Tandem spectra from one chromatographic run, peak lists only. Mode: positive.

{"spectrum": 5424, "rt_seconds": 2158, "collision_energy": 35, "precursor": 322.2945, "peak_mz": [149.0562, 235.1630, 249.1764, 265.2179, 268.2786, 274.8542, 275.8726, 277.1509, 279.8553, 280.8547, 282.1437, 283.0078, 286.8964, 300.1621, 303.2364, 304.2881, 304.9964, 307.1212], "abundance": [33, 12, 31, 16, 100, 33, 18, 71, 13, 37, 30, 12, 21, 18, 56, 28, 24, 19]}

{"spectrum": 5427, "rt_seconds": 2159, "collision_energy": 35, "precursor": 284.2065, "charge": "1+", "peak_mz": [239.0873, 240.0920, 241.2270], "abundance": [100, 10, 1]}

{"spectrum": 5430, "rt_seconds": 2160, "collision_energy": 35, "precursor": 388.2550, "peak_mz": [341.0666, 343.2659, 368.8300, 371.1971, 372.1947], "abundance": [2, 2, 1, 100, 14]}

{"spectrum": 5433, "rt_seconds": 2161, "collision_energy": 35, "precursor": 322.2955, "peak_mz": [149.1154, 154.1639, 249.0010, 253.1055, 260.9577, 268.2062, 275.1879, 276.0295, 277.0792, 278.3071, 279.0731, 280.0421, 281.0449, 281.9341, 299.7951, 303.2115, 303.9508, 304.9785], "abundance": [10, 11, 29, 10, 14, 100, 47, 19, 53, 13, 11, 26, 22, 12, 22, 47, 22, 23]}

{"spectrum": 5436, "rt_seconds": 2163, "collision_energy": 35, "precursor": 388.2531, "peak_mz": [306.9504, 324.9993, 340.9831, 342.9855, 371.1430, 372.2656], "abundance": [2, 2, 3, 2, 100, 20]}

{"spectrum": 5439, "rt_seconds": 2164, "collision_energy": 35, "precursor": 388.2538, "peak_mz": [341.0149, 371.1140, 372.1057], "abundance": [2, 100, 14]}

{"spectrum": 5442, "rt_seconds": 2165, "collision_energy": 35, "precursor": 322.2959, "peak_mz": [149.0650, 190.9005, 249.1994, 262.9324, 268.2292, 275.1216, 276.1832, 277.0654, 277.9403, 279.9750, 280.8939, 282.0251, 286.8775, 295.1463, 303.0237, 303.9578, 305.0492, 306.3213], "abundance": [14, 15, 34, 17, 30, 70, 19, 60, 24, 69, 100, 21, 24, 14, 64, 29, 79, 21]}

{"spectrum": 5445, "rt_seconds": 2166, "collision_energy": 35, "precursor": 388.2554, "peak_mz": [340.9270, 347.0269, 370.1662, 371.1762, 372.1733], "abundance": [2, 1, 3, 100, 14]}

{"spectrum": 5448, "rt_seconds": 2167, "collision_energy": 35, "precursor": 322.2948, "peak_mz": [191.0849, 266.0586, 268.2572, 269.1301, 275.1495, 277.1014, 279.2519, 280.1926, 281.2579, 282.1150, 283.0396, 286.3585, 287.2432, 301.1461, 303.1634, 304.2096, 305.0498, 306.0163], "abundance": [35, 29, 38, 29, 33, 68, 23, 40, 23, 100, 17, 20, 34, 77, 84, 32, 37, 29]}

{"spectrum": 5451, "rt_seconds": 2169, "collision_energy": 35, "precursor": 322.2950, "peak_mz": [149.1925, 156.1308, 209.1148, 249.1897, 252.9120, 274.9938, 276.2376, 277.1174, 279.1915, 279.9830, 280.8975, 282.3477, 284.9617, 287.1999, 293.9022, 303.0964, 305.2109, 306.9471], "abundance": [24, 39, 29, 30, 17, 58, 45, 66, 40, 100, 83, 46, 21, 21, 20, 66, 47, 29]}

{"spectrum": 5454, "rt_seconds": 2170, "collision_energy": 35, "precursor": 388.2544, "peak_mz": [341.0372, 371.1654, 372.1797], "abundance": [2, 100, 15]}

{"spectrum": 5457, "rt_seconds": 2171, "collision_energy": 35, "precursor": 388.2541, "peak_mz": [340.8941, 342.9768, 371.1547, 372.2589], "abundance": [3, 2, 100, 17]}

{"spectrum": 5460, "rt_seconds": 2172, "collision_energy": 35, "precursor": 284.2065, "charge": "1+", "peak_mz": [239.0705, 240.0903, 241.2231], "abundance": [100, 11, 1]}

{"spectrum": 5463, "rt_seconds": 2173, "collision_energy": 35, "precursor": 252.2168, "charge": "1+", "peak_mz": [151.0310, 197.0904, 207.0374, 208.1250, 210.9688, 228.9968, 235.0251], "abundance": [1, 1, 100, 13, 6, 2, 1]}

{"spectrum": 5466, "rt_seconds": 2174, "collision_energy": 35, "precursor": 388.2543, "peak_mz": [324.7307, 340.8239, 371.1242, 372.1529], "abundance": [2, 2, 100, 14]}

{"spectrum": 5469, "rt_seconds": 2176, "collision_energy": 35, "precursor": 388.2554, "peak_mz": [325.0720, 340.9667, 347.1457, 370.0447, 371.1838, 372.3080], "abundance": [1, 2, 1, 1, 100, 15]}

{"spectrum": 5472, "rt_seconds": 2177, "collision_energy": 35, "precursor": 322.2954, "peak_mz": [201.2198, 249.1282, 264.9515, 268.1099, 274.9997, 275.8730, 277.0699, 279.7001, 280.8821, 282.0633, 299.0431, 301.7199, 303.1389, 304.2256, 305.0653, 305.9174, 307.0560, 312.1871], "abundance": [17, 48, 27, 39, 59, 25, 100, 58, 81, 83, 23, 27, 56, 25, 26, 23, 22, 25]}

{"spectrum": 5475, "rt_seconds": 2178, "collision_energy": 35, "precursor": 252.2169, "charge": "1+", "peak_mz": [151.0867, 197.1966, 207.0770, 208.0717, 209.2272, 211.1230, 211.9979, 213.0211, 228.9012, 235.1435, 236.0117], "abundance": [1, 2, 100, 11, 1, 9, 1, 1, 2, 2, 1]}

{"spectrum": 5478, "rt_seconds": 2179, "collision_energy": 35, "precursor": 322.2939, "peak_mz": [247.1146, 249.0721, 250.2119, 254.8639, 263.1843, 264.8681, 268.2520, 275.0336, 277.0431, 278.0380, 279.9700, 280.9781, 282.1143, 287.2881, 298.7885, 303.1268, 305.2296, 305.8632], "abundance": [12, 19, 19, 23, 14, 17, 100, 43, 73, 12, 36, 59, 67, 35, 14, 56, 24, 14]}

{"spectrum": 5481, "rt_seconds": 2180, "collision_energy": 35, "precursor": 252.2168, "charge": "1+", "peak_mz": [197.2247, 207.0967, 208.1239, 209.2215, 210.9590, 212.0137, 228.8716, 234.9342, 235.9776], "abundance": [1, 100, 9, 1, 7, 2, 2, 2, 1]}

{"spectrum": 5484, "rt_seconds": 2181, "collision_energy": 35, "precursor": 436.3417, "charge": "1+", "peak_mz": [149.0714, 166.9672, 260.1853, 279.0944, 303.1505, 362.8774, 383.0651, 390.9771, 392.0656, 417.0924, 419.2712], "abundance": [3, 1, 1, 2, 3, 1, 15, 100, 10, 2, 2]}

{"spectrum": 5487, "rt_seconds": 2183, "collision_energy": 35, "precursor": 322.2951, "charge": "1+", "peak_mz": [112.9312, 149.0244, 156.1638, 190.8181, 212.2375, 247.0505, 249.1568, 268.3141, 275.0896, 276.0840, 277.1014, 280.0135, 281.0108, 282.1128, 287.0835, 303.1950, 304.2032, 305.2002], "abundance": [30, 38, 13, 21, 17, 15, 38, 78, 100, 23, 81, 44, 84, 22, 30, 52, 39, 84]}

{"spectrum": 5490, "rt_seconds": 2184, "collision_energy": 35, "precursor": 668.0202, "peak_mz": [231.1101, 332.3214, 355.1519, 409.6523, 428.8504, 471.0229, 532.7889, 552.6237, 554.9055, 576.7437, 591.2449, 593.3429, 620.2154, 620.8749, 621.7325, 622.7566, 625.4750, 651.0432], "abundance": [15, 20, 12, 22, 80, 13, 27, 41, 18, 46, 12, 27, 21, 48, 100, 59, 34, 55]}

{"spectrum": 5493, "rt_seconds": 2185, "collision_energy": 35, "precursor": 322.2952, "peak_mz": [156.0860, 190.9105, 204.9503, 231.2412, 241.0875, 260.1379, 262.9664, 268.1605, 274.9468, 277.1774, 279.7920, 280.9124, 282.1080, 303.0234, 304.2222, 305.1115, 306.9500, 310.1164], "abundance": [12, 13, 10, 10, 10, 11, 19, 100, 20, 57, 32, 38, 36, 72, 22, 72, 19, 13]}

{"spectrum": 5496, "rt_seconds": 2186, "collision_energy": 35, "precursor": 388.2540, "peak_mz": [341.0093, 343.0466, 371.1641, 372.2549], "abundance": [3, 1, 100, 13]}

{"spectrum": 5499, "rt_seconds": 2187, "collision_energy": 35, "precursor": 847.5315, "peak_mz": [582.7777, 589.0907, 594.1109, 600.2957, 705.8192, 709.5004, 711.9890, 712.5966, 789.5569, 797.2133, 799.7784, 800.6705, 802.8535, 810.1738, 812.6332, 817.9856, 821.9218, 826.9087], "abundance": [24, 19, 17, 30, 13, 31, 19, 18, 38, 97, 40, 81, 22, 64, 26, 100, 15, 42]}

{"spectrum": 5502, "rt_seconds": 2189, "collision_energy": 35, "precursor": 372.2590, "peak_mz": [133.0358, 177.1284, 221.0238, 327.1812, 328.2327, 355.2295], "abundance": [4, 1, 2, 100, 15, 2]}

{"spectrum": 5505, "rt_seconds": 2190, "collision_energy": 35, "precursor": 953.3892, "peak_mz": [684.4319, 692.7649, 747.7354, 816.1403, 822.3546, 838.6063, 850.1948, 862.5045, 870.7125, 873.1531, 888.6962, 906.2761, 908.5046, 916.7559, 923.2024, 926.9214, 934.5601, 936.2916], "abundance": [66, 47, 30, 25, 13, 45, 18, 32, 38, 34, 48, 100, 55, 15, 32, 77, 16, 81]}

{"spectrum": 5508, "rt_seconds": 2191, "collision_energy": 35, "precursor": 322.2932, "peak_mz": [149.0921, 190.9398, 250.1861, 261.0438, 268.2662, 275.0738, 275.9239, 276.9766, 277.9918, 280.3390, 281.0336, 282.3049, 287.1393, 299.8203, 302.9713, 304.2457, 305.2302, 307.0717], "abundance": [15, 49, 19, 21, 65, 61, 28, 70, 13, 45, 56, 36, 26, 25, 100, 32, 57, 22]}

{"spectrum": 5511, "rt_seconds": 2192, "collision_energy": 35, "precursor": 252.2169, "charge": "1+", "peak_mz": [197.0148, 207.0988, 208.1297, 209.1972, 211.0233, 212.0151, 212.9945, 235.0212, 235.9435], "abundance": [2, 100, 12, 1, 9, 1, 1, 2, 2]}

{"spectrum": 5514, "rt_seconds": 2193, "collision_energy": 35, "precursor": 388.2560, "peak_mz": [324.9763, 340.9120, 343.3204, 347.0790, 351.4154, 371.1711, 372.2213], "abundance": [2, 1, 1, 1, 1, 100, 16]}

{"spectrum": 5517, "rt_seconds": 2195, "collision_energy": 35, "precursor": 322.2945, "peak_mz": [149.0570, 183.9434, 190.9563, 247.3089, 249.2767, 268.1887, 275.0400, 277.1085, 278.3481, 279.1628, 279.9969, 280.9622, 282.2170, 292.2553, 303.1096, 304.0731, 305.1556, 306.8813], "abundance": [46, 12, 21, 13, 22, 92, 77, 70, 45, 31, 52, 100, 37, 19, 80, 32, 77, 13]}

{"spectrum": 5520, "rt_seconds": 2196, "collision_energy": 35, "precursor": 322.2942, "peak_mz": [149.1369, 156.0805, 209.2040, 249.0057, 262.9220, 268.2910, 275.2591, 276.8654, 279.9534, 280.9694, 282.2372, 283.0476, 286.9380, 294.3343, 301.6801, 303.0883, 304.1153, 305.0606], "abundance": [22, 20, 20, 41, 30, 43, 45, 85, 44, 88, 77, 16, 41, 17, 39, 100, 31, 53]}

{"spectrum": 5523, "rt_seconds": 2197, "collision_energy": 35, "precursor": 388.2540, "peak_mz": [325.0024, 340.9405, 343.1147, 371.1243, 372.1351], "abundance": [3, 3, 2, 100, 15]}

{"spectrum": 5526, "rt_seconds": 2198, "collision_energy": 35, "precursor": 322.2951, "peak_mz": [149.1346, 207.9071, 265.1346, 268.3214, 275.0647, 276.1973, 277.1766, 280.0807, 280.9262, 282.0402, 293.2128, 296.9612, 300.9192, 303.1443, 305.0369, 306.1010, 306.8074, 312.1007], "abundance": [30, 26, 30, 65, 76, 55, 90, 49, 73, 47, 21, 28, 33, 100, 62, 21, 44, 28]}

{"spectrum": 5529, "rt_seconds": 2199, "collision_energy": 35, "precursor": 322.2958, "peak_mz": [190.8037, 231.2229, 261.1088, 265.2401, 268.1948, 275.1545, 276.0593, 277.0490, 279.2953, 280.1071, 280.9256, 282.0241, 284.8204, 286.3003, 287.2230, 303.1401, 305.0021, 309.6912], "abundance": [27, 20, 30, 23, 45, 56, 20, 100, 27, 79, 67, 61, 37, 28, 20, 79, 80, 37]}

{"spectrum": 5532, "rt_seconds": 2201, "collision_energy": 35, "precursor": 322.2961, "peak_mz": [248.9197, 251.0912, 258.9763, 264.9662, 268.1736, 273.2633, 275.0324, 276.1013, 277.1472, 279.8130, 281.1038, 282.1525, 287.2164, 299.1912, 303.1328, 304.0875, 305.2890, 307.0355], "abundance": [30, 19, 17, 21, 72, 17, 88, 38, 82, 81, 100, 71, 74, 20, 100, 64, 97, 48]}

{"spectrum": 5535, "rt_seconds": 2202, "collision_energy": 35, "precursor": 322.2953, "peak_mz": [133.0553, 190.9807, 249.1536, 250.7145, 265.9998, 268.1105, 275.0683, 276.0984, 277.0091, 279.1669, 280.0305, 281.0698, 285.3477, 287.0505, 297.7972, 303.1702, 304.0161, 305.0683], "abundance": [22, 38, 36, 29, 24, 43, 70, 58, 73, 38, 53, 69, 20, 23, 31, 100, 46, 59]}

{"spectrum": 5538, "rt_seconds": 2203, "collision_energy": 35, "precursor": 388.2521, "peak_mz": [306.9459, 325.0322, 341.0793, 343.1970, 346.9349, 353.1340, 371.1222, 372.0670], "abundance": [1, 2, 1, 1, 1, 1, 100, 16]}

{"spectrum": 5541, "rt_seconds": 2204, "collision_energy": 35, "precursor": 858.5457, "peak_mz": [583.0111, 588.9108, 604.2867, 641.8019, 679.4668, 683.2463, 718.7495, 721.7454, 751.0756, 810.8552, 813.0967, 813.8639, 816.1682, 820.6674, 839.2224, 840.6068, 842.4554, 843.0563], "abundance": [31, 24, 31, 29, 58, 15, 17, 29, 22, 21, 100, 42, 17, 64, 66, 83, 18, 24]}

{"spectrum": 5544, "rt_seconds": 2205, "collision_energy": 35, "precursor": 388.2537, "peak_mz": [340.9973, 342.8361, 352.6530, 368.9930, 371.1806, 372.2039], "abundance": [4, 1, 2, 1, 100, 15]}

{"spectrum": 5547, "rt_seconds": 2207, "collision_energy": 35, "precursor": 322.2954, "peak_mz": [185.2068, 208.9361, 224.1364, 229.2231, 254.9872, 266.2081, 268.2629, 275.1287, 277.2914, 279.9163, 280.8768, 282.1267, 287.0640, 301.2708, 302.2046, 303.2463, 305.3311, 307.1363], "abundance": [11, 25, 11, 11, 10, 9, 100, 54, 59, 38, 57, 93, 19, 14, 28, 59, 55, 23]}

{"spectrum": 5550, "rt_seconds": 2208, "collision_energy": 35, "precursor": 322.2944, "peak_mz": [156.1713, 205.1216, 224.1093, 241.1182, 268.0635, 275.0709, 276.1462, 277.2317, 279.9943, 281.0340, 282.0129, 284.8986, 287.1280, 295.0194, 297.7786, 303.0647, 305.0115, 307.1271], "abundance": [28, 18, 19, 18, 44, 30, 31, 100, 65, 40, 61, 24, 36, 27, 21, 83, 38, 18]}

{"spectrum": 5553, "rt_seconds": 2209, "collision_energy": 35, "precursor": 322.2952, "peak_mz": [130.0938, 190.8950, 209.1898, 251.1491, 268.2127, 275.0894, 277.0139, 279.8392, 281.0594, 282.2256, 298.7332, 300.0585, 301.2346, 303.0295, 304.1023, 305.2218, 306.0206, 307.1616], "abundance": [16, 19, 14, 20, 53, 37, 82, 92, 51, 56, 13, 14, 17, 100, 30, 52, 23, 30]}

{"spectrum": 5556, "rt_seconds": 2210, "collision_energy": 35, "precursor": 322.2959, "peak_mz": [205.1355, 212.0139, 265.2032, 266.0050, 268.1660, 274.9824, 277.1967, 280.1681, 281.0297, 282.0583, 285.0381, 286.8858, 298.9565, 300.1007, 303.0360, 303.9413, 305.0582, 307.1844], "abundance": [10, 9, 10, 11, 100, 29, 53, 21, 33, 21, 13, 23, 14, 10, 52, 20, 18, 12]}

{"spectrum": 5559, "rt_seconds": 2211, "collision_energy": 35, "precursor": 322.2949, "peak_mz": [149.1664, 156.1716, 191.1496, 265.2281, 268.1183, 269.0592, 275.0360, 277.1656, 279.9808, 280.9309, 282.2537, 285.1441, 287.1938, 294.9699, 296.8656, 302.9252, 303.9542, 305.0655], "abundance": [16, 23, 19, 21, 100, 27, 26, 77, 39, 62, 16, 15, 34, 17, 16, 64, 25, 57]}

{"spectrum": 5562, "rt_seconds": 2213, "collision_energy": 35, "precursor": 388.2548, "peak_mz": [341.0456, 371.1193, 372.1294], "abundance": [1, 100, 16]}

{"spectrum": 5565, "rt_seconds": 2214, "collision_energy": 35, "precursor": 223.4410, "peak_mz": [177.0027, 182.9106, 205.1107, 207.0845], "abundance": [2, 2, 2, 100]}

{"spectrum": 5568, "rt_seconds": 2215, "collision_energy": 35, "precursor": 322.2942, "peak_mz": [149.1012, 249.1070, 262.9424, 264.9234, 267.1055, 268.1855, 275.1514, 275.9642, 277.1273, 280.1043, 280.9801, 282.1370, 287.0408, 295.1514, 303.1770, 304.1559, 305.3030, 312.3541], "abundance": [27, 27, 14, 23, 14, 100, 30, 23, 36, 32, 19, 48, 28, 20, 63, 29, 18, 14]}

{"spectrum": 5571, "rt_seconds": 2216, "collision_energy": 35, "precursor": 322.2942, "peak_mz": [190.9756, 208.9759, 268.1866, 275.1232, 275.9821, 277.0291, 279.0733, 280.2299, 281.0705, 282.1800, 285.0589, 287.3037, 297.9096, 299.7135, 303.1118, 304.1135, 305.1279, 307.1744], "abundance": [47, 20, 45, 55, 26, 100, 24, 79, 53, 37, 25, 32, 25, 25, 46, 20, 75, 34]}

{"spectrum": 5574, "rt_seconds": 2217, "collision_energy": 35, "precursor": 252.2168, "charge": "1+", "peak_mz": [151.0645, 197.1298, 207.1134, 208.2052, 209.2063, 211.0209, 212.1031, 228.8804, 235.1486, 235.9074], "abundance": [1, 2, 100, 11, 2, 8, 2, 3, 3, 1]}

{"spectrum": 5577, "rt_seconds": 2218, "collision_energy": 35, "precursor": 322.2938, "peak_mz": [191.0953, 247.1266, 248.8303, 268.1380, 275.0627, 276.1919, 277.1697, 279.8787, 280.9592, 282.2933, 283.8295, 298.9519, 299.9476, 301.2623, 303.1683, 304.3168, 305.1963, 308.3179], "abundance": [13, 10, 19, 100, 21, 20, 32, 16, 41, 17, 9, 8, 10, 11, 39, 9, 27, 10]}

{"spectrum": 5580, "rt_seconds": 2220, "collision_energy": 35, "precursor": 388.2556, "peak_mz": [325.0406, 341.1467, 343.0670, 353.0641, 370.1389, 371.1703, 372.2442], "abundance": [1, 2, 1, 1, 2, 100, 14]}

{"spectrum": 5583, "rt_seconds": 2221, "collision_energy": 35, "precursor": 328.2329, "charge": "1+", "peak_mz": [177.0043, 252.9478, 283.1600, 284.1914, 285.2354, 286.9363, 287.8684], "abundance": [1, 1, 100, 12, 2, 2, 1]}

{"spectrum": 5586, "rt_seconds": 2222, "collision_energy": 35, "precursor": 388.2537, "peak_mz": [340.9114, 345.7476, 352.3490, 369.0753, 371.1678, 372.1978], "abundance": [2, 1, 1, 1, 100, 15]}

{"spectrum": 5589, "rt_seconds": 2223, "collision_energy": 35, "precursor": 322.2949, "peak_mz": [149.1505, 156.0848, 249.2978, 252.8681, 268.2338, 275.1918, 276.0526, 277.1851, 278.9931, 279.8513, 281.0903, 282.1475, 285.2066, 287.0839, 303.3755, 304.1505, 305.0586, 307.2023], "abundance": [28, 13, 36, 16, 100, 47, 45, 61, 16, 73, 65, 19, 25, 23, 45, 27, 43, 20]}

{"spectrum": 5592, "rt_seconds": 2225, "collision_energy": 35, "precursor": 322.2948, "peak_mz": [125.0491, 149.0426, 220.9418, 248.9947, 264.1462, 268.0047, 275.0947, 277.0850, 280.0056, 280.8546, 281.9726, 282.7759, 298.3671, 299.9576, 302.9918, 304.1954, 305.0637, 306.9709], "abundance": [18, 34, 21, 34, 20, 69, 75, 65, 54, 73, 21, 19, 16, 23, 100, 52, 37, 23]}

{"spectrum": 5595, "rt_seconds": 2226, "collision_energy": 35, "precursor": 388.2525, "peak_mz": [324.8302, 340.8696, 343.0520, 352.3531, 371.1152, 372.2844], "abundance": [1, 3, 2, 1, 100, 19]}

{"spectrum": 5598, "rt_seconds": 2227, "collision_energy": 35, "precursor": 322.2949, "peak_mz": [148.9776, 204.7904, 209.0828, 261.2548, 266.1340, 268.2723, 275.0520, 276.2277, 277.0634, 279.3117, 280.9837, 282.1737, 285.2151, 286.9705, 303.0865, 304.1183, 304.9184, 307.0518], "abundance": [23, 23, 18, 18, 14, 100, 47, 44, 59, 31, 39, 41, 33, 18, 51, 33, 32, 13]}

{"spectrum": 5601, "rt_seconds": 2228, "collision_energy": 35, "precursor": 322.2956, "peak_mz": [111.0513, 112.9591, 149.1109, 156.1102, 205.1294, 250.9283, 275.1145, 276.0798, 277.1137, 279.1328, 280.1133, 281.0582, 281.9705, 287.1460, 303.0799, 304.1410, 305.2343, 311.9519], "abundance": [14, 12, 28, 19, 15, 15, 83, 29, 100, 42, 41, 41, 44, 37, 60, 39, 34, 21]}

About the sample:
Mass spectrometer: LTQ-FT (Thermo Fisher Scientific)
Sample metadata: blank or medium control
Dataset: Lotus japonicus flower metabolite analysis
Repository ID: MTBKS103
